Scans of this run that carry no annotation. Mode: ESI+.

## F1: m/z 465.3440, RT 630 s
n,ProductMz,rel. int.
1,71.091,9
2,114.094,15
3,133.088,16
4,145.074,10
5,185.016,7
6,281.141,10
7,340.236,8
8,365.189,13
9,385.177,25
10,391.305,15
11,423.222,12
12,425.215,100
13,440.264,18
14,465.339,21

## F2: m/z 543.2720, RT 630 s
n,ProductMz,rel. int.
1,103.986,45
2,179.033,48
3,187.058,68
4,212.137,82
5,282.132,74
6,392.309,48
7,403.239,79
8,419.229,100
9,443.796,64
10,454.084,58
11,455.150,48
12,463.238,66
13,464.271,47
14,525.832,53

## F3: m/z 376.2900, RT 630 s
n,ProductMz,rel. int.
1,81.065,26
2,85.104,74
3,95.091,53
4,145.022,28
5,193.090,50
6,249.057,100
7,249.167,34
8,270.994,29
9,271.128,31
10,273.170,43
11,275.126,33
12,301.291,29
13,318.153,45
14,348.334,30

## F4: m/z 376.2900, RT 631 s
n,ProductMz,rel. int.
1,89.064,72
2,114.985,100
3,231.218,52
4,233.202,56
5,236.204,72
6,246.901,44
7,262.212,53
8,283.223,84
9,290.817,58
10,293.141,45
11,293.226,87
12,295.163,44
13,335.227,57
14,336.218,86

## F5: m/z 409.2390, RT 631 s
n,ProductMz,rel. int.
1,89.065,77
2,133.085,82
3,197.146,98
4,233.115,95
5,249.126,61
6,323.211,55
7,327.077,89
8,327.353,100
9,351.223,61
10,361.329,100
11,363.280,59
12,368.227,55
13,369.210,75
14,409.237,84

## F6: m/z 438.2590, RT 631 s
n,ProductMz,rel. int.
1,71.086,19
2,89.059,37
3,120.984,24
4,133.086,100
5,133.106,33
6,167.093,19
7,177.109,47
8,186.991,19
9,219.044,19
10,223.064,20
11,239.149,35
12,294.025,30
13,351.198,22
14,438.258,48

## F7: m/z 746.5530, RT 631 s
n,ProductMz,rel. int.
1,89.061,12
2,117.091,12
3,131.069,8
4,133.086,42
5,133.098,17
6,223.158,13
7,271.255,10
8,447.011,9
9,499.995,14
10,553.419,8
11,627.238,10
12,729.540,27
13,730.539,29
14,746.562,100

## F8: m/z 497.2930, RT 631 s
n,ProductMz,rel. int.
1,84.045,40
2,96.051,34
3,196.952,43
4,215.085,36
5,233.134,44
6,243.170,73
7,243.888,49
8,251.238,34
9,253.074,33
10,383.286,100
11,392.244,34
12,453.323,89
13,456.319,34
14,456.390,41

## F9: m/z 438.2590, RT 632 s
n,ProductMz,rel. int.
1,89.065,76
2,95.085,47
3,127.148,38
4,133.083,80
5,136.113,41
6,177.113,50
7,237.086,57
8,239.113,100
9,254.284,50
10,291.167,47
11,312.146,41
12,334.210,47
13,356.178,47
14,398.245,65

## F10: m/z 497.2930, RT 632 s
n,ProductMz,rel. int.
1,175.038,51
2,215.099,41
3,227.143,39
4,245.057,41
5,278.954,87
6,279.205,64
7,298.812,57
8,318.219,100
9,329.145,43
10,330.186,41
11,439.258,46
12,451.261,46
13,456.242,43
14,490.135,44

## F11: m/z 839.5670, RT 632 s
n,ProductMz,rel. int.
1,392.219,1
2,476.015,2
3,541.760,1
4,603.384,2
5,607.409,1
6,712.032,1
7,725.278,1
8,757.325,1
9,766.934,1
10,793.406,1
11,794.376,1
12,804.451,1
13,834.069,2
14,839.570,100

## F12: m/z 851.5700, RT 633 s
n,ProductMz,rel. int.
1,136.061,1
2,216.130,1
3,374.095,1
4,436.148,1
5,533.232,2
6,612.109,2
7,629.300,3
8,647.867,2
9,697.348,1
10,792.622,1
11,803.480,2
12,811.404,2
13,849.475,2
14,851.574,100

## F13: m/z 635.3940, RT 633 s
n,ProductMz,rel. int.
1,175.136,35
2,237.128,33
3,244.886,42
4,292.235,35
5,312.270,62
6,341.090,45
7,403.277,32
8,417.259,32
9,430.308,41
10,437.182,100
11,496.443,32
12,508.344,32
13,509.236,50
14,617.117,73

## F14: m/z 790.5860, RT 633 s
n,ProductMz,rel. int.
1,117.084,11
2,133.086,27
3,177.119,8
4,221.134,10
5,299.191,9
6,371.229,11
7,511.017,8
8,599.993,10
9,680.749,8
10,724.991,9
11,733.263,8
12,756.094,8
13,773.571,62
14,790.590,100

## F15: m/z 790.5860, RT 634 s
n,ProductMz,rel. int.
1,89.057,11
2,89.061,30
3,133.086,45
4,177.113,35
5,190.066,15
6,221.140,48
7,227.241,26
8,309.193,29
9,315.294,19
10,397.256,9
11,693.425,11
12,705.764,12
13,773.561,49
14,790.585,100

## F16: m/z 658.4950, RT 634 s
n,ProductMz,rel. int.
1,89.059,29
2,89.065,29
3,117.091,32
4,133.081,36
5,133.091,100
6,177.116,50
7,221.139,33
8,271.263,19
9,316.296,25
10,459.286,34
11,460.282,20
12,589.846,29
13,641.486,64
14,642.490,23

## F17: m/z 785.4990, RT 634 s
n,ProductMz,rel. int.
1,248.209,3
2,275.130,2
3,281.224,2
4,295.229,2
5,451.220,2
6,489.211,2
7,528.305,2
8,549.047,2
9,555.335,3
10,587.302,3
11,593.910,3
12,599.924,3
13,762.467,2
14,785.504,100

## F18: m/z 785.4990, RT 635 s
n,ProductMz,rel. int.
1,385.189,2
2,432.388,4
3,437.260,3
4,624.910,3
5,641.268,2
6,645.988,3
7,705.045,4
8,710.442,9
9,723.270,3
10,724.478,3
11,740.978,5
12,745.120,3
13,756.413,3
14,785.499,100

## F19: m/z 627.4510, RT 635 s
n,ProductMz,rel. int.
1,85.106,26
2,89.058,53
3,89.063,30
4,105.077,19
5,131.066,12
6,133.088,100
7,169.198,11
8,177.116,46
9,177.124,30
10,213.212,9
11,299.042,9
12,401.171,9
13,446.283,15
14,600.390,11

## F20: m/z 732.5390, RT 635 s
n,ProductMz,rel. int.
1,71.088,10
2,89.060,14
3,133.087,75
4,177.115,35
5,219.129,9
6,257.245,19
7,265.166,12
8,301.275,17
9,309.203,9
10,605.449,10
11,715.525,18
12,716.508,13
13,716.532,12
14,732.547,100

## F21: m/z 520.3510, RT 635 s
n,ProductMz,rel. int.
1,131.065,17
2,218.068,17
3,281.044,19
4,283.263,18
5,291.004,19
6,323.056,44
7,397.116,45
8,397.137,64
9,399.123,28
10,438.161,100
11,454.769,28
12,469.302,23
13,481.220,28
14,492.373,19

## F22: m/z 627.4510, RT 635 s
n,ProductMz,rel. int.
1,85.103,12
2,89.063,45
3,111.115,11
4,115.080,7
5,117.090,9
6,133.087,100
7,169.198,8
8,177.112,18
9,213.228,13
10,413.205,7
11,415.252,10
12,421.241,8
13,583.448,11
14,583.468,7

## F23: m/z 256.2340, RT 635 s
n,ProductMz,rel. int.
1,71.089,25
2,105.071,31
3,106.076,25
4,116.113,100
5,129.070,25
6,130.123,91
7,135.127,64
8,144.134,28
9,151.080,70
10,160.089,42
11,169.101,32
12,171.116,37
13,183.118,27
14,201.167,29

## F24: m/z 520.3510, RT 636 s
n,ProductMz,rel. int.
1,149.066,25
2,155.080,30
3,183.062,32
4,223.073,25
5,279.141,37
6,300.062,30
7,361.100,27
8,397.130,62
9,398.135,46
10,423.224,25
11,438.156,100
12,438.177,35
13,479.233,30
14,479.270,30

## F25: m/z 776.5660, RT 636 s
n,ProductMz,rel. int.
1,89.055,13
2,89.061,17
3,89.066,14
4,133.087,100
5,161.122,22
6,177.113,61
7,257.246,41
8,265.168,16
9,301.271,34
10,302.280,12
11,485.315,16
12,759.536,30
13,759.557,63
14,760.551,58

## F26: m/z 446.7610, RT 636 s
n,ProductMz,rel. int.
1,55.056,44
2,102.071,89
3,121.068,94
4,124.087,53
5,132.100,45
6,217.120,69
7,247.058,42
8,319.057,45
9,348.223,48
10,365.211,65
11,369.326,100
12,390.316,53
13,405.304,44
14,407.270,48

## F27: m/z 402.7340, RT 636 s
n,ProductMz,rel. int.
1,132.984,92
2,149.018,65
3,156.973,83
4,157.043,70
5,172.038,100
6,251.055,62
7,285.043,58
8,319.225,83
9,322.082,75
10,347.775,90
11,358.238,95
12,363.152,83
13,363.218,62
14,366.414,80

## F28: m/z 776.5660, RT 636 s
n,ProductMz,rel. int.
1,89.060,7
2,133.087,34
3,177.116,14
4,257.247,19
5,258.249,8
6,265.168,7
7,301.274,18
8,353.217,9
9,591.370,8
10,759.543,25
11,759.575,8
12,760.540,7
13,760.563,8
14,776.577,100

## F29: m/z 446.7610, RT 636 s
n,ProductMz,rel. int.
1,89.063,71
2,143.075,78
3,144.077,35
4,202.877,38
5,259.249,100
6,363.248,47
7,365.226,60
8,398.091,54
9,399.249,34
10,407.026,38
11,407.181,52
12,407.261,37
13,421.729,35
14,433.760,41

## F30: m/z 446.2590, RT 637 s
n,ProductMz,rel. int.
1,115.043,48
2,133.086,62
3,147.056,53
4,231.119,40
5,246.187,43
6,277.127,100
7,349.066,57
8,353.288,47
9,387.246,55
10,405.223,83
11,410.277,43
12,428.333,67
13,428.397,58
14,437.908,55

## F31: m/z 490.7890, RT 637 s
n,ProductMz,rel. int.
1,84.092,56
2,223.017,63
3,262.886,95
4,301.089,71
5,360.204,100
6,382.330,80
7,404.240,71
8,446.235,59
9,449.309,59
10,451.211,100
11,455.322,73
12,459.329,98
13,462.284,61
14,464.741,88

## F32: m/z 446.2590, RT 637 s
n,ProductMz,rel. int.
1,73.036,65
2,89.061,41
3,117.089,40
4,256.091,46
5,273.878,83
6,279.048,90
7,287.098,41
8,316.787,46
9,321.041,51
10,336.225,44
11,337.214,100
12,363.287,49
13,407.213,62
14,431.170,56

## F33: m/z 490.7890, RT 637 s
n,ProductMz,rel. int.
1,105.001,100
2,175.142,37
3,215.129,36
4,220.106,40
5,250.213,86
6,304.061,67
7,365.101,37
8,403.101,36
9,410.124,66
10,450.285,64
11,450.314,36
12,451.327,36
13,474.365,61
14,483.934,59

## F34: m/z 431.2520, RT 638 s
n,ProductMz,rel. int.
1,61.040,44
2,69.072,56
3,134.095,48
4,188.035,53
5,207.070,100
6,229.198,45
7,312.291,45
8,328.277,65
9,344.177,58
10,349.172,50
11,374.120,52
12,387.266,66
13,391.126,92
14,431.248,65

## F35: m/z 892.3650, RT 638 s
n,ProductMz,rel. int.
1,285.833,3
2,443.157,3
3,453.170,3
4,453.191,3
5,505.102,2
6,537.330,2
7,561.052,2
8,806.850,3
9,810.971,2
10,825.571,2
11,837.064,2
12,858.941,2
13,884.051,2
14,892.357,100

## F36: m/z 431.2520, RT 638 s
n,ProductMz,rel. int.
1,89.065,83
2,100.114,100
3,105.077,44
4,121.070,67
5,124.952,83
6,156.948,81
7,158.060,63
8,221.099,44
9,235.030,67
10,243.079,48
11,248.098,44
12,301.267,61
13,311.264,59
14,408.049,76

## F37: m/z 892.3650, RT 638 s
n,ProductMz,rel. int.
1,539.223,3
2,545.577,1
3,631.307,2
4,690.058,2
5,773.406,2
6,799.320,2
7,821.378,5
8,829.267,1
9,834.864,2
10,849.331,1
11,873.332,2
12,873.623,2
13,875.544,2
14,892.360,100

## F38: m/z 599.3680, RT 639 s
n,ProductMz,rel. int.
1,89.064,31
2,133.079,33
3,133.086,100
4,157.064,27
5,210.090,22
6,301.084,60
7,381.145,27
8,409.131,22
9,459.289,19
10,471.331,19
11,478.194,25
12,565.356,29
13,570.367,21
14,574.364,28

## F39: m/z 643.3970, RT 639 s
n,ProductMz,rel. int.
1,117.098,65
2,133.090,100
3,193.003,42
4,257.247,41
5,293.085,45
6,311.175,42
7,448.284,62
8,459.281,95
9,459.292,42
10,495.276,73
11,564.232,39
12,576.433,48
13,604.338,42
14,622.854,79

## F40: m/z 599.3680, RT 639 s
n,ProductMz,rel. int.
1,117.093,100
2,131.068,30
3,133.079,36
4,133.094,40
5,140.066,36
6,273.173,41
7,333.875,42
8,415.249,40
9,460.147,30
10,471.219,78
11,478.168,41
12,484.317,29
13,487.248,80
14,559.303,30

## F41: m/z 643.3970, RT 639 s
n,ProductMz,rel. int.
1,142.073,57
2,147.097,77
3,270.258,92
4,401.026,74
5,414.214,68
6,441.012,70
7,480.072,57
8,490.269,55
9,559.955,64
10,575.313,100
11,582.337,70
12,612.867,89
13,612.919,72
14,632.010,89

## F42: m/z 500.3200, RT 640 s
n,ProductMz,rel. int.
1,100.111,43
2,117.089,48
3,118.099,40
4,174.070,42
5,323.996,65
6,360.940,40
7,379.176,45
8,396.973,58
9,416.101,60
10,459.309,57
11,460.293,58
12,467.299,45
13,473.425,100
14,477.791,95

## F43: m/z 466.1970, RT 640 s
n,ProductMz,rel. int.
1,205.165,16
2,213.053,18
3,217.130,24
4,241.191,27
5,267.138,14
6,274.221,17
7,284.042,30
8,318.166,17
9,363.382,14
10,384.248,99
11,385.181,100
12,393.316,20
13,425.257,18
14,450.132,24

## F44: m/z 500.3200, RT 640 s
n,ProductMz,rel. int.
1,121.068,67
2,135.100,78
3,135.121,100
4,165.095,50
5,183.121,50
6,201.134,54
7,313.089,61
8,315.139,50
9,379.240,61
10,412.099,50
11,440.379,87
12,455.366,52
13,459.296,57
14,460.007,57

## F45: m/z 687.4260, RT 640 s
n,ProductMz,rel. int.
1,122.103,50
2,133.084,48
3,177.109,45
4,234.203,100
5,291.237,86
6,353.190,46
7,418.953,59
8,459.302,68
9,462.826,50
10,575.270,61
11,606.102,79
12,633.050,50
13,677.083,50
14,684.143,93

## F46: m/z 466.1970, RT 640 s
n,ProductMz,rel. int.
1,133.066,13
2,224.945,29
3,243.059,6
4,247.126,6
5,281.968,5
6,296.167,5
7,340.259,8
8,378.236,15
9,379.262,6
10,384.245,32
11,384.263,14
12,385.180,100
13,386.198,8
14,386.296,8

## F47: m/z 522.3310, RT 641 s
n,ProductMz,rel. int.
1,100.111,27
2,220.039,31
3,265.108,33
4,269.245,30
5,279.169,51
6,349.203,37
7,353.184,27
8,381.170,30
9,411.093,27
10,458.215,37
11,481.280,27
12,483.211,27
13,504.293,30
14,522.330,100

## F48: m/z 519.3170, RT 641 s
n,ProductMz,rel. int.
1,133.091,39
2,281.062,54
3,320.145,34
4,321.087,34
5,397.134,100
6,397.154,57
7,430.372,40
8,432.981,49
9,438.158,48
10,442.821,70
11,443.178,50
12,449.759,36
13,479.316,82
14,480.401,47

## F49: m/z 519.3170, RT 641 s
n,ProductMz,rel. int.
1,117.093,30
2,130.069,62
3,149.062,39
4,250.101,41
5,330.942,32
6,355.091,33
7,367.090,29
8,395.122,53
9,397.138,35
10,405.318,33
11,438.177,100
12,468.285,25
13,479.314,39
14,483.251,47

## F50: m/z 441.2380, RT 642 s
n,ProductMz,rel. int.
1,123.042,2
2,124.045,4
3,124.053,2
4,137.056,15
5,142.086,2
6,162.057,2
7,182.055,2
8,210.085,6
9,237.187,2
10,272.068,5
11,272.076,2
12,273.077,100
13,274.087,11
14,401.281,1

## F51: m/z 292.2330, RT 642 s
n,ProductMz,rel. int.
1,91.057,55
2,91.062,80
3,95.085,46
4,97.067,72
5,98.065,46
6,147.012,100
7,151.120,51
8,152.113,39
9,182.106,42
10,191.080,58
11,196.174,65
12,201.168,41
13,234.184,80
14,235.140,51

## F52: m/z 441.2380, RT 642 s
n,ProductMz,rel. int.
1,110.032,5
2,123.054,9
3,124.051,11
4,137.055,23
5,137.066,4
6,138.074,9
7,168.038,7
8,182.060,4
9,210.092,4
10,272.073,4
11,273.071,37
12,273.081,100
13,274.083,11
14,319.208,4

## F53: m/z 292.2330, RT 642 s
n,ProductMz,rel. int.
1,91.058,100
2,95.084,90
3,95.090,48
4,161.135,80
5,162.959,62
6,166.124,75
7,179.045,51
8,191.167,41
9,196.076,43
10,198.928,74
11,201.053,97
12,209.132,49
13,211.064,70
14,275.255,43

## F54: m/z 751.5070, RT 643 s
n,ProductMz,rel. int.
1,166.093,3
2,252.182,5
3,282.281,4
4,430.192,3
5,432.300,8
6,467.226,5
7,519.063,6
8,541.323,5
9,547.263,5
10,578.262,3
11,594.590,5
12,707.003,3
13,743.986,4
14,751.510,100

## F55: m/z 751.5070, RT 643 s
n,ProductMz,rel. int.
1,165.078,37
2,207.128,39
3,276.919,74
4,424.699,43
5,443.141,41
6,468.326,100
7,513.172,43
8,615.330,39
9,635.247,63
10,710.133,50
11,711.326,50
12,715.275,44
13,717.693,46
14,729.937,48

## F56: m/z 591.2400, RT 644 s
n,ProductMz,rel. int.
1,108.052,55
2,149.029,39
3,235.162,34
4,259.217,43
5,269.143,100
6,298.233,34
7,327.947,57
8,365.242,35
9,403.219,85
10,407.223,100
11,420.175,34
12,467.815,35
13,484.783,54
14,551.304,39

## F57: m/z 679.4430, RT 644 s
n,ProductMz,rel. int.
1,252.830,37
2,314.121,65
3,417.123,46
4,486.323,100
5,512.271,39
6,513.407,46
7,537.292,37
8,580.203,35
9,592.818,47
10,594.371,51
11,633.329,35
12,645.295,42
13,661.441,58
14,662.417,60

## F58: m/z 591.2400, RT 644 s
n,ProductMz,rel. int.
1,175.030,50
2,231.184,100
3,289.156,55
4,307.078,82
5,326.238,57
6,333.176,64
7,342.200,52
8,378.139,73
9,385.187,55
10,475.289,52
11,525.333,66
12,555.263,57
13,573.158,64
14,582.398,48

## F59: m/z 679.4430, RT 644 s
n,ProductMz,rel. int.
1,184.083,16
2,287.184,11
3,348.222,9
4,355.295,9
5,379.184,10
6,408.269,11
7,462.915,10
8,485.804,11
9,522.240,11
10,561.169,13
11,607.341,10
12,657.086,13
13,662.957,12
14,679.433,100

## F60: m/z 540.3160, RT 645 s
n,ProductMz,rel. int.
1,101.058,32
2,133.088,45
3,140.070,30
4,184.882,32
5,240.269,57
6,261.214,42
7,267.938,33
8,300.303,58
9,371.270,76
10,373.167,43
11,401.167,100
12,440.224,43
13,477.252,43
14,495.226,75

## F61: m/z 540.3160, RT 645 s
n,ProductMz,rel. int.
1,109.102,36
2,149.105,52
3,177.963,100
4,239.145,44
5,251.263,39
6,293.188,72
7,297.139,41
8,312.220,59
9,438.251,52
10,441.801,77
11,446.255,38
12,468.065,39
13,468.283,56
14,504.728,39

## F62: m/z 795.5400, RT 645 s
n,ProductMz,rel. int.
1,127.074,2
2,140.108,2
3,235.109,2
4,335.124,2
5,375.313,2
6,469.331,2
7,640.443,2
8,643.448,2
9,666.944,2
10,671.944,2
11,723.284,2
12,749.391,2
13,759.471,2
14,795.542,100

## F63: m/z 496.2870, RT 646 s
n,ProductMz,rel. int.
1,125.110,32
2,166.116,31
3,241.214,40
4,248.163,31
5,272.183,45
6,297.180,36
7,379.148,32
8,385.174,40
9,391.353,78
10,405.252,45
11,413.784,38
12,467.302,32
13,467.805,100
14,475.302,67

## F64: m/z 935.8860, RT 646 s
n,ProductMz,rel. int.
1,161.115,2
2,175.135,2
3,295.152,3
4,540.212,3
5,565.237,2
6,673.951,3
7,763.830,2
8,785.146,2
9,874.088,2
10,883.869,4
11,887.727,2
12,903.451,3
13,915.401,2
14,935.873,100

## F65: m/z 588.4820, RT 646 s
n,ProductMz,rel. int.
1,207.069,67
2,218.181,57
3,251.865,52
4,270.146,52
5,324.679,67
6,332.099,54
7,383.213,85
8,417.282,63
9,418.112,72
10,420.036,74
11,462.970,76
12,509.276,100
13,545.323,57
14,570.528,65

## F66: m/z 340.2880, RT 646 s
n,ProductMz,rel. int.
1,95.084,52
2,97.104,62
3,189.155,35
4,198.079,37
5,207.130,40
6,219.108,41
7,226.069,33
8,228.092,54
9,297.087,30
10,301.076,100
11,324.190,35
12,325.180,65
13,326.193,29
14,338.203,30

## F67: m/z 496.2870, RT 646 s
n,ProductMz,rel. int.
1,100.120,22
2,133.097,25
3,137.136,51
4,180.169,36
5,212.047,23
6,253.234,44
7,290.922,28
8,395.239,25
9,416.000,34
10,455.275,31
11,456.359,36
12,467.308,100
13,467.815,39
14,479.412,23

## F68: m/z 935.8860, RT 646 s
n,ProductMz,rel. int.
1,281.103,8
2,478.263,2
3,493.350,3
4,568.245,3
5,642.068,3
6,694.571,3
7,726.779,4
8,787.464,4
9,788.285,2
10,793.498,2
11,818.754,3
12,862.796,3
13,930.146,3
14,935.886,100

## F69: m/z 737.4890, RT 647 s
n,ProductMz,rel. int.
1,133.084,8
2,225.091,10
3,247.085,7
4,374.313,8
5,397.076,8
6,483.058,8
7,543.030,8
8,553.393,8
9,564.954,13
10,697.231,11
11,701.444,13
12,710.348,9
13,716.053,8
14,737.481,100

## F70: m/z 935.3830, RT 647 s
n,ProductMz,rel. int.
1,117.088,5
2,176.991,7
3,177.120,12
4,234.103,7
5,367.073,7
6,367.262,6
7,581.806,10
8,611.127,7
9,639.458,7
10,670.536,6
11,768.964,6
12,784.411,7
13,797.826,6
14,935.392,100

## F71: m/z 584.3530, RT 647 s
n,ProductMz,rel. int.
1,89.061,69
2,145.104,38
3,211.107,38
4,304.865,55
5,325.283,46
6,329.255,51
7,334.109,55
8,338.134,59
9,362.301,52
10,437.288,100
11,485.401,56
12,510.089,45
13,520.164,76
14,548.245,39

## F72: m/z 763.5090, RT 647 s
n,ProductMz,rel. int.
1,254.143,4
2,343.915,3
3,385.199,7
4,458.838,4
5,520.647,3
6,570.822,7
7,638.869,4
8,643.341,3
9,651.400,4
10,688.641,3
11,696.209,3
12,745.577,3
13,752.259,3
14,763.520,100

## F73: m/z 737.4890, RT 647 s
n,ProductMz,rel. int.
1,133.094,51
2,171.104,93
3,221.099,80
4,253.153,82
5,324.112,53
6,374.282,51
7,400.269,60
8,447.319,49
9,468.539,47
10,476.310,53
11,549.337,98
12,572.084,100
13,615.767,47
14,693.353,62

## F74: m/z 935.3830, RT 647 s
n,ProductMz,rel. int.
1,175.142,39
2,356.249,22
3,448.207,18
4,489.278,18
5,765.199,24
6,765.827,46
7,774.573,22
8,796.732,35
9,801.084,52
10,854.952,18
11,867.447,19
12,895.400,19
13,918.060,20
14,935.392,100

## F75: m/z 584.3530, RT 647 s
n,ProductMz,rel. int.
1,138.068,100
2,149.019,43
3,244.984,41
4,273.077,43
5,273.139,43
6,275.171,49
7,332.904,65
8,393.177,59
9,433.051,59
10,445.219,57
11,458.674,73
12,497.092,53
13,525.350,57
14,543.305,88

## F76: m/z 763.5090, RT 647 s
n,ProductMz,rel. int.
1,215.149,4
2,231.113,2
3,277.124,4
4,305.236,2
5,305.246,2
6,336.168,3
7,401.181,3
8,500.303,2
9,597.371,2
10,602.040,2
11,663.227,2
12,697.885,3
13,747.448,3
14,763.510,100

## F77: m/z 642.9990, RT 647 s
n,ProductMz,rel. int.
1,98.982,38
2,119.081,43
3,120.057,81
4,158.074,40
5,292.989,64
6,321.109,50
7,385.183,48
8,422.154,47
9,429.382,43
10,458.353,48
11,593.282,76
12,606.884,40
13,608.327,43
14,627.053,100

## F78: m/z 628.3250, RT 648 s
n,ProductMz,rel. int.
1,89.058,100
2,130.044,58
3,265.162,66
4,285.282,74
5,293.259,79
6,305.103,66
7,385.180,63
8,455.124,68
9,510.074,63
10,510.762,63
11,513.219,63
12,524.001,71
13,551.227,97
14,561.402,68

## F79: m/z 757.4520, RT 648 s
n,ProductMz,rel. int.
1,99.083,43
2,105.073,34
3,148.106,33
4,157.123,47
5,161.123,47
6,164.109,40
7,217.186,33
8,254.145,34
9,274.195,31
10,398.965,39
11,451.285,60
12,715.387,37
13,721.483,100
14,737.528,37

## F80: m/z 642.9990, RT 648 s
n,ProductMz,rel. int.
1,288.010,68
2,385.182,100
3,459.291,46
4,471.268,48
5,477.172,59
6,480.280,55
7,495.334,48
8,541.634,53
9,560.965,75
10,561.951,62
11,567.660,70
12,603.433,50
13,603.800,53
14,615.322,64

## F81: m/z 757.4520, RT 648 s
n,ProductMz,rel. int.
1,157.122,75
2,180.118,61
3,184.085,59
4,186.120,47
5,227.131,51
6,273.211,49
7,487.204,53
8,535.372,100
9,643.003,49
10,674.966,53
11,697.555,46
12,721.487,64
13,722.489,86
14,740.438,63

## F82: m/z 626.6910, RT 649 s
n,ProductMz,rel. int.
1,105.077,100
2,265.107,78
3,290.177,44
4,329.313,49
5,350.220,46
6,379.144,46
7,385.182,81
8,429.175,51
9,453.902,53
10,456.140,44
11,505.099,56
12,534.259,44
13,599.345,80
14,621.902,58

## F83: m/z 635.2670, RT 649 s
n,ProductMz,rel. int.
1,229.211,28
2,242.125,48
3,330.129,29
4,340.167,33
5,419.261,100
6,420.055,30
7,437.310,32
8,519.317,27
9,548.372,42
10,554.335,27
11,562.329,45
12,595.335,39
13,613.670,51
14,618.459,59

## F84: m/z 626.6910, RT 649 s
n,ProductMz,rel. int.
1,132.074,39
2,257.214,29
3,265.115,31
4,308.160,54
5,326.136,46
6,349.268,42
7,391.320,32
8,437.718,29
9,512.328,30
10,525.333,31
11,551.242,30
12,552.009,40
13,566.382,100
14,614.357,48

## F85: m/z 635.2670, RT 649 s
n,ProductMz,rel. int.
1,93.070,65
2,191.133,65
3,259.105,68
4,259.168,84
5,306.087,44
6,346.848,67
7,357.242,88
8,369.192,68
9,373.256,100
10,445.235,61
11,453.210,44
12,532.105,61
13,554.963,58
14,618.397,46

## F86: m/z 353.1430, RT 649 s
n,ProductMz,rel. int.
1,98.074,8
2,118.043,9
3,127.983,8
4,184.899,8
5,189.017,100
6,190.017,14
7,190.030,20
8,209.190,8
9,236.083,11
10,266.097,13
11,271.092,47
12,271.105,17
13,307.192,12
14,335.226,8

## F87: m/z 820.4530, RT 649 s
n,ProductMz,rel. int.
1,291.200,1
2,368.980,1
3,385.194,3
4,439.101,1
5,457.237,1
6,522.744,3
7,604.514,1
8,614.611,2
9,642.827,1
10,684.970,2
11,722.564,1
12,727.832,1
13,818.942,1
14,820.455,100

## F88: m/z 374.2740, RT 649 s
n,ProductMz,rel. int.
1,139.004,28
2,146.107,31
3,163.103,42
4,168.080,43
5,210.803,100
6,211.190,36
7,218.121,33
8,256.860,31
9,291.945,33
10,292.148,33
11,293.819,33
12,302.122,29
13,341.212,39
14,374.279,33

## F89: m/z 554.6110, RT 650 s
n,ProductMz,rel. int.
1,59.053,12
2,98.923,14
3,133.988,24
4,149.035,21
5,161.137,14
6,191.078,21
7,233.122,12
8,327.209,13
9,341.155,16
10,385.179,100
11,387.205,14
12,409.895,20
13,536.328,15
14,536.811,13

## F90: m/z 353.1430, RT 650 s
n,ProductMz,rel. int.
1,81.075,12
2,85.064,11
3,103.080,15
4,123.118,10
5,135.120,13
6,162.106,12
7,171.008,15
8,181.096,13
9,189.016,100
10,189.024,33
11,265.037,9
12,265.150,13
13,271.099,59
14,313.256,9

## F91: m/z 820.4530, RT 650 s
n,ProductMz,rel. int.
1,177.119,1
2,226.140,1
3,385.183,2
4,513.112,1
5,525.698,2
6,527.321,1
7,601.815,1
8,669.783,2
9,680.474,1
10,703.289,1
11,710.885,1
12,736.338,1
13,804.294,2
14,820.458,100

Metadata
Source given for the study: cover crops
Study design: Root exudates of about 19 cover crop species were profiled by untapped LC-MS/MS in data-dependent acquisition mode. Each species has about three replicates, alongside pooled QC and blank samples. The design supports comparing exudate profiles between species.
Preparation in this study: Root exudates analyzed by UPLC coupled to Xevo G2-XS Q-TOF mass spectrometer in fast DDA mode.
Material: root exudate
Data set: CoverCrop RootExudates LCMS/MS DDA
